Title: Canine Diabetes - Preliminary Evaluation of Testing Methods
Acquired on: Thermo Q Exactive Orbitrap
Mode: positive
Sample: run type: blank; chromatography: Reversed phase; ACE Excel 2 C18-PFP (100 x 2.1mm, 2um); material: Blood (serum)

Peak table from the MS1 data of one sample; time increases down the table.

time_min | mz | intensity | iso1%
10.49 | 155.106 | 2.3e5 | 10
10.49 | 83.517 | 1.9e5 | -
10.49 | 89.008 | 1.5e5 | -
10.50 | 73.532 | 1.5e5 | -
10.51 | 82.022 | 5.9e5 | -
10.51 | 90.507 | 5.2e5 | -
10.51 | 82.537 | 2.9e5 | -
10.52 | 79.018 | 2.1e5 | -
10.53 | 82.537 | 3.2e5 | -
10.53 | 83.517 | 1.9e5 | -
10.53 | 82.022 | 5.4e5 | -
10.54 | 91.504 | 2.2e5 | -
10.54 | 182.599 | 3.1e5 | 32
10.55 | 83.517 | 2.0e5 | -
10.56 | 102.006 | 2.9e5 | -
10.56 | 73.532 | 1.4e5 | -
10.57 | 82.022 | 5.3e5 | -
10.58 | 422.310 | 2.2e5 | 25
10.58 | 83.517 | 1.7e5 | -
10.58 | 222.119 | 1.7e5 | 22
10.58 | 387.273 | 4.1e5 | 23
10.58 | 242.632 | 3.9e5 | 25
10.58 | 405.284 | 3.8e5 | 24
10.58 | 82.537 | 2.8e5 | -
10.58 | 281.076 | 1.5e5 | -
10.59 | 235.130 | 1.5e5 | -
10.59 | 195.137 | 9.9e4 | -
10.59 | 102.063 | 2.3e5 | -
10.60 | 82.537 | 3.0e5 | -
10.60 | 323.145 | 1.6e5 | -
10.60 | 213.148 | 1.2e5 | -
10.60 | 230.174 | 1.0e5 | -
10.61 | 83.517 | 1.9e5 | -
10.61 | 209.153 | 1.7e5 | -
10.61 | 95.044 | 2.8e5 | -
10.62 | 91.504 | 2.3e5 | -
10.62 | 88.509 | 8.8e4 | -
10.62 | 73.532 | 1.4e5 | -
10.62 | 82.019 | 1.1e5 | -
10.64 | 82.019 | 1.1e5 | -
10.65 | 601.188 | 1.1e5 | 30
10.65 | 214.179 | 2.0e5 | -
10.65 | 155.143 | 1.9e5 | -
10.65 | 90.507 | 6.0e5 | -
10.65 | 89.008 | 1.8e5 | -
10.66 | 82.022 | 6.0e5 | -
10.66 | 102.006 | 2.9e5 | -
10.66 | 82.019 | 1.1e5 | -
10.66 | 92.522 | 3.0e5 | -
10.66 | 236.161 | 2.3e5 | -
10.66 | 199.180 | 2.3e5 | 15
10.67 | 180.528 | 6.0e5 | 16
10.67 | 201.042 | 1.8e5 | 32
10.67 | 337.138 | 9.5e4 | -
10.67 | 220.060 | 8.8e4 | -
10.67 | 359.120 | 2.1e5 | 18
10.68 | 89.008 | 1.7e5 | -
10.68 | 82.537 | 3.0e5 | -
10.69 | 83.517 | 2.0e5 | -
10.69 | 210.185 | 4.1e5 | 13
10.70 | 73.532 | 1.4e5 | -
10.70 | 79.018 | 2.0e5 | -
10.70 | 89.008 | 1.8e5 | -
10.70 | 82.022 | 5.5e5 | -
10.71 | 90.507 | 6.1e5 | -
10.71 | 83.517 | 2.1e5 | -
10.71 | 232.190 | 1.0e5 | -
10.72 | 82.022 | 5.3e5 | -
10.72 | 558.420 | 2.8e5 | 27
10.72 | 82.019 | 1.1e5 | -
10.72 | 102.141 | 1.0e5 | -
10.73 | 92.522 | 3.1e5 | -
10.74 | 101.925 | 9.7e4 | -
10.75 | 90.507 | 6.8e5 | -
10.75 | 102.006 | 2.8e5 | -
10.75 | 92.522 | 3.0e5 | -
10.75 | 227.163 | 1.1e5 | -
10.76 | 208.039 | 4.9e5 | -
10.76 | 193.973 | 1.9e5 | -
10.76 | 311.146 | 9.6e4 | -
10.76 | 89.008 | 1.8e5 | -
10.77 | 88.076 | 2.4e5 | -
10.77 | 83.517 | 1.9e5 | -
10.78 | 82.537 | 3.0e5 | -
10.78 | 82.022 | 5.4e5 | -
10.78 | 131.552 | 1.2e5 | -
10.79 | 327.140 | 2.0e5 | 13
10.80 | 73.532 | 1.4e5 | -
10.82 | 82.537 | 2.5e5 | -
10.84 | 89.008 | 1.7e5 | -
10.85 | 95.044 | 2.4e5 | -
10.86 | 179.539 | 9.8e4 | -
10.87 | 92.522 | 3.2e5 | -
10.87 | 215.578 | 9.7e4 | -
10.87 | 317.149 | 5.5e5 | 20
10.87 | 112.075 | 3.9e5 | 6
10.87 | 148.549 | 3.2e5 | -
10.87 | 261.086 | 3.1e5 | 18
10.87 | 86.096 | 2.6e5 | -
10.87 | 147.569 | 2.3e5 | -
10.87 | 127.056 | 2.1e5 | -
10.87 | 134.540 | 1.4e5 | -
10.87 | 106.041 | 1.3e5 | -
10.87 | 255.065 | 1.1e5 | -
10.87 | 84.064 | 4.2e5 | -
10.87 | 82.537 | 2.7e5 | -
10.87 | 199.107 | 2.4e5 | 13
10.87 | 352.153 | 1.8e5 | 20
10.87 | 311.127 | 1.5e5 | -
10.87 | 339.141 | 1.4e5 | -
10.87 | 157.554 | 1.3e5 | -
10.87 | 136.062 | 1.3e5 | -
10.87 | 296.091 | 1.3e5 | -
10.87 | 276.117 | 1.1e5 | -
10.87 | 155.054 | 9.0e4 | -
10.88 | 467.094 | 1.5e5 | 26
10.88 | 202.216 | 1.3e5 | -
10.89 | 369.188 | 8.9e4 | -
10.89 | 91.504 | 3.1e5 | -
10.89 | 89.008 | 1.9e5 | -
10.90 | 82.022 | 5.6e5 | -
10.90 | 95.044 | 3.0e5 | -
10.90 | 83.517 | 1.9e5 | -
10.90 | 97.076 | 2.2e5 | -
10.91 | 89.008 | 2.0e5 | -
10.92 | 261.109 | 3.0e5 | 16
10.92 | 79.018 | 1.7e5 | -
10.92 | 91.504 | 2.7e5 | -
10.92 | 82.537 | 2.4e5 | -
10.93 | 95.044 | 2.7e5 | -
10.93 | 83.517 | 1.7e5 | -
10.94 | 97.076 | 2.1e5 | -
10.94 | 235.114 | 2.0e5 | 18
10.94 | 185.153 | 9.0e4 | -
10.95 | 313.236 | 6.6e5 | 19
10.95 | 348.274 | 2.5e5 | 20
10.95 | 213.600 | 1.5e5 | -
10.95 | 139.112 | 1.3e5 | -
10.95 | 163.111 | 1.1e5 | -
10.95 | 183.138 | 9.0e4 | -
10.95 | 410.220 | 8.7e4 | -
10.95 | 83.517 | 1.8e5 | -
10.95 | 84.064 | 3.4e5 | -
10.95 | 366.284 | 1.9e5 | 25
10.95 | 79.018 | 1.6e5 | -
10.96 | 82.022 | 5.3e5 | -
10.96 | 95.044 | 2.3e5 | -
10.96 | 89.008 | 1.9e5 | -
10.97 | 73.532 | 1.5e5 | -
10.97 | 82.019 | 1.2e5 | -
10.97 | 279.097 | 2.7e5 | 14
10.97 | 83.517 | 1.6e5 | -
10.97 | 371.240 | 1.1e5 | 30
10.97 | 92.522 | 3.2e5 | -
10.97 | 335.159 | 2.8e5 | 23
10.98 | 89.008 | 1.8e5 | -
10.98 | 231.158 | 1.1e5 | -
10.98 | 213.148 | 1.0e5 | -
10.98 | 176.083 | 9.5e4 | -
10.99 | 83.517 | 1.9e5 | -
10.99 | 73.532 | 1.6e5 | -
10.99 | 79.018 | 1.5e5 | -
11.00 | 327.141 | 2.5e5 | 17
11.00 | 89.008 | 2.2e5 | -
11.00 | 70.012 | 6.7e5 | -
11.02 | 102.007 | 2.8e5 | -
11.02 | 83.517 | 2.0e5 | -
11.02 | 82.022 | 5.1e5 | -
11.02 | 95.044 | 2.4e5 | -
11.02 | 89.008 | 1.8e5 | -
11.02 | 102.141 | 1.0e5 | -
11.02 | 155.143 | 9.1e4 | -
11.03 | 261.109 | 6.0e5 | 14
11.03 | 239.127 | 1.5e5 | -
11.03 | 82.537 | 2.6e5 | -
11.04 | 91.504 | 3.4e5 | -
11.05 | 89.008 | 1.9e5 | -
11.05 | 83.517 | 1.8e5 | -
11.05 | 163.039 | 2.7e5 | 12
11.05 | 195.065 | 1.5e5 | -
11.06 | 348.274 | 3.6e5 | 21
11.06 | 235.113 | 2.0e5 | 30
11.06 | 185.116 | 2.0e5 | -
11.06 | 350.219 | 1.0e5 | 28
11.06 | 197.625 | 9.2e4 | -
11.06 | 192.138 | 7.0e5 | 14
11.06 | 295.226 | 6.4e5 | 20
11.06 | 327.141 | 3.3e5 | 17
11.06 | 73.532 | 1.3e5 | -
11.06 | 322.185 | 9.0e4 | -
11.06 | 236.111 | 8.8e4 | 34
11.07 | 82.022 | 4.8e5 | -
11.07 | 213.600 | 1.7e5 | 27
11.07 | 385.183 | 1.6e5 | -
11.07 | 405.284 | 6.1e5 | 25
11.07 | 222.119 | 3.0e5 | -
11.07 | 387.273 | 1.5e5 | 23
11.07 | 177.163 | 1.0e5 | -
11.08 | 195.174 | 2.6e5 | 15
11.08 | 89.008 | 2.0e5 | -
11.08 | 199.169 | 1.7e5 | -
11.09 | 616.462 | 1.9e5 | -
11.09 | 89.008 | 2.2e5 | -
11.09 | 82.537 | 2.5e5 | -
11.11 | 73.532 | 1.5e5 | -
11.11 | 95.044 | 2.6e5 | -
11.12 | 82.022 | 5.2e5 | -
11.13 | 102.007 | 2.6e5 | -
11.13 | 82.537 | 2.5e5 | -
11.14 | 309.144 | 2.8e5 | 25
11.14 | 89.008 | 2.1e5 | -
11.14 | 83.517 | 1.9e5 | -
11.14 | 172.169 | 1.2e5 | -
11.14 | 192.065 | 1.0e5 | -
11.15 | 181.040 | 2.5e5 | 23
11.15 | 73.532 | 1.3e5 | -
11.15 | 223.063 | 9.6e4 | -
11.15 | 92.522 | 2.5e5 | -
11.16 | 95.044 | 2.6e5 | -
11.16 | 79.018 | 1.8e5 | -
11.17 | 196.096 | 6.0e5 | 11
11.17 | 82.019 | 1.0e5 | -
11.17 | 134.045 | 5.3e5 | -
11.17 | 82.022 | 4.9e5 | -
11.17 | 91.504 | 4.0e5 | -
11.17 | 89.008 | 2.5e5 | -
11.17 | 157.122 | 2.2e5 | -
11.17 | 178.034 | 1.3e5 | -
11.17 | 82.537 | 2.8e5 | -
11.17 | 149.521 | 1.0e5 | -
11.17 | 101.925 | 8.7e4 | -
11.18 | 293.172 | 9.4e4 | -
11.18 | 102.141 | 9.6e4 | -
11.19 | 279.097 | 5.2e5 | 13
11.19 | 203.081 | 2.5e5 | 14
11.19 | 155.106 | 2.1e5 | 12
11.19 | 335.160 | 9.7e4 | -
11.19 | 247.071 | 3.4e5 | 16
11.19 | 92.522 | 2.7e5 | -
11.20 | 83.517 | 1.8e5 | -
11.20 | 82.537 | 2.8e5 | -
11.21 | 82.022 | 4.8e5 | -
11.21 | 79.018 | 1.6e5 | -
11.21 | 73.532 | 1.3e5 | -
11.21 | 183.138 | 1.2e5 | -
11.22 | 92.522 | 2.6e5 | -
11.22 | 89.008 | 2.0e5 | -
11.22 | 83.517 | 1.5e5 | -
11.22 | 102.063 | 1.4e5 | -
11.22 | 102.006 | 2.6e5 | -
11.24 | 99.014 | 1.5e5 | -
11.25 | 82.022 | 4.7e5 | -
11.25 | 89.008 | 2.5e5 | -
11.25 | 88.509 | 8.8e4 | -
11.25 | 197.153 | 1.7e5 | 16
11.25 | 215.164 | 3.6e5 | 15
11.25 | 168.085 | 1.5e5 | 21
11.27 | 79.018 | 1.6e5 | -
11.27 | 73.532 | 1.4e5 | -
11.28 | 77.999 | 9.0e4 | -
11.28 | 95.044 | 2.5e5 | -
11.28 | 175.103 | 9.6e4 | -
11.29 | 70.012 | 5.8e5 | -
11.29 | 92.522 | 2.4e5 | -
11.29 | 193.158 | 1.8e5 | -
11.29 | 83.517 | 1.7e5 | -
11.29 | 91.504 | 4.2e5 | -
11.29 | 82.537 | 2.8e5 | -
11.29 | 178.034 | 1.5e5 | -
11.29 | 134.045 | 5.0e5 | 5
11.30 | 149.521 | 8.7e4 | -
11.30 | 73.532 | 1.2e5 | -
11.30 | 154.088 | 8.7e4 | -
11.30 | 82.022 | 4.7e5 | -
11.30 | 92.522 | 2.5e5 | -
11.30 | 211.169 | 2.4e5 | -
11.31 | 229.179 | 9.7e4 | -
11.31 | 91.008 | 8.8e4 | -
11.32 | 175.148 | 8.7e4 | -
11.32 | 89.008 | 2.7e5 | -
11.32 | 266.151 | 2.2e5 | -
11.32 | 83.517 | 2.0e5 | -
11.32 | 261.086 | 1.5e5 | -
11.32 | 345.274 | 9.7e4 | -
11.33 | 268.188 | 4.8e5 | -
11.33 | 97.076 | 2.4e5 | -
11.33 | 99.014 | 1.4e5 | -
11.33 | 101.925 | 1.1e5 | -
11.33 | 79.018 | 1.6e5 | -
11.33 | 102.141 | 1.4e5 | -
11.34 | 174.601 | 4.5e5 | -
11.34 | 102.006 | 2.6e5 | -
11.34 | 252.183 | 1.1e5 | -
11.35 | 225.195 | 3.1e5 | 15
11.36 | 95.044 | 2.6e5 | -
11.36 | 99.014 | 1.7e5 | -
11.36 | 70.012 | 5.3e5 | -
11.37 | 82.022 | 4.9e5 | -
11.37 | 130.522 | 1.3e5 | -
11.37 | 205.614 | 8.8e4 | -
11.37 | 91.504 | 4.3e5 | -
11.37 | 82.537 | 2.5e5 | -
11.37 | 163.093 | 1.2e5 | 27
11.38 | 331.247 | 2.2e5 | 25
11.39 | 73.532 | 1.3e5 | -
11.39 | 183.607 | 9.2e4 | -
11.40 | 259.237 | 1.7e5 | 20
11.40 | 185.153 | 1.0e5 | -
11.40 | 273.253 | 3.3e5 | 20
11.40 | 181.122 | 9.4e4 | -
11.41 | 151.035 | 3.0e5 | -
11.41 | 144.048 | 2.6e5 | -
11.41 | 149.023 | 2.3e5 | -
11.41 | 223.096 | 2.1e5 | -
11.41 | 345.111 | 1.7e5 | 14
11.41 | 157.553 | 9.6e4 | -
11.41 | 173.046 | 4.6e5 | 17
11.41 | 207.054 | 3.7e5 | 27
11.41 | 152.533 | 3.6e5 | 25
11.41 | 156.071 | 2.5e5 | 23
11.41 | 386.138 | 2.5e5 | 28
11.41 | 569.216 | 2.4e5 | 40
11.41 | 144.563 | 2.1e5 | -
11.41 | 167.537 | 2.0e5 | 19
11.41 | 404.111 | 1.7e5 | -
11.41 | 153.531 | 1.4e5 | -
11.41 | 123.033 | 1.3e5 | -
11.41 | 333.583 | 1.3e5 | 51
11.41 | 277.593 | 1.2e5 | -
11.41 | 261.031 | 1.2e5 | -
11.41 | 124.515 | 1.1e5 | -
11.42 | 249.562 | 4.4e5 | -
11.42 | 310.101 | 4.0e5 | 18
11.42 | 103.054 | 3.9e5 | 14
11.42 | 151.533 | 3.6e5 | 20
11.42 | 172.046 | 3.3e5 | 26
11.42 | 575.233 | 3.2e5 | 31
11.42 | 145.530 | 2.9e5 | -
11.42 | 131.049 | 2.9e5 | -
11.42 | 257.080 | 2.5e5 | 31
11.42 | 376.201 | 2.2e5 | 29
11.42 | 330.075 | 2.1e5 | 20
11.42 | 193.573 | 2.1e5 | -
11.42 | 289.049 | 1.9e5 | -
11.42 | 192.065 | 1.7e5 | -
11.42 | 350.090 | 1.6e5 | -
11.42 | 174.546 | 1.4e5 | -
11.42 | 285.111 | 1.4e5 | 33
11.42 | 361.084 | 1.4e5 | 17
11.42 | 77.038 | 1.3e5 | -
11.42 | 361.614 | 1.2e5 | -
11.42 | 171.548 | 1.1e5 | -
11.42 | 148.075 | 9.7e4 | -
11.42 | 417.677 | 9.2e4 | -
11.42 | 135.558 | 9.1e4 | -
11.42 | 834.345 | 8.8e4 | 58
11.42 | 149.059 | 4.0e5 | -
11.42 | 190.085 | 2.0e5 | -
11.42 | 174.044 | 2.0e5 | -
11.42 | 107.049 | 1.8e5 | -
11.42 | 389.646 | 1.2e5 | -
11.42 | 91.054 | 1.1e5 | -
11.42 | 152.552 | 3.0e5 | -
11.42 | 171.138 | 2.1e5 | -
11.42 | 674.504 | 1.3e5 | 40
11.42 | 132.039 | 9.4e4 | -
11.43 | 614.243 | 1.8e5 | 31
11.43 | 317.195 | 1.5e5 | -
11.43 | 608.226 | 1.3e5 | -
11.43 | 437.182 | 1.1e5 | -
11.43 | 226.560 | 2.9e5 | 16
11.43 | 339.177 | 1.3e5 | -
11.43 | 248.555 | 5.3e5 | -
11.43 | 276.586 | 2.3e5 | 33
11.43 | 304.616 | 1.7e5 | -
11.43 | 409.151 | 8.7e4 | -
11.44 | 456.688 | 1.9e5 | 54
11.44 | 269.068 | 1.7e5 | -
11.44 | 301.074 | 3.8e5 | 22
11.44 | 192.552 | 2.4e5 | 26
11.44 | 172.540 | 1.9e5 | -
11.44 | 155.063 | 1.2e5 | -
11.44 | 428.656 | 1.1e5 | -
11.44 | 912.366 | 9.6e4 | -
11.44 | 653.255 | 4.3e5 | 44
11.44 | 118.065 | 3.2e5 | -
11.44 | 144.081 | 3.0e5 | -
11.44 | 203.081 | 3.0e5 | -
11.44 | 150.525 | 2.4e5 | -
11.44 | 400.094 | 1.8e5 | -
11.44 | 84.058 | 1.8e5 | -
11.44 | 349.113 | 1.6e5 | -
11.44 | 170.060 | 1.5e5 | -
11.44 | 628.264 | 1.4e5 | 22
11.44 | 213.078 | 1.4e5 | -
11.44 | 448.163 | 1.3e5 | -
11.44 | 951.380 | 1.3e5 | -
11.44 | 224.070 | 1.1e5 | -
11.44 | 102.066 | 9.1e4 | -
11.45 | 132.080 | 6.1e5 | 11
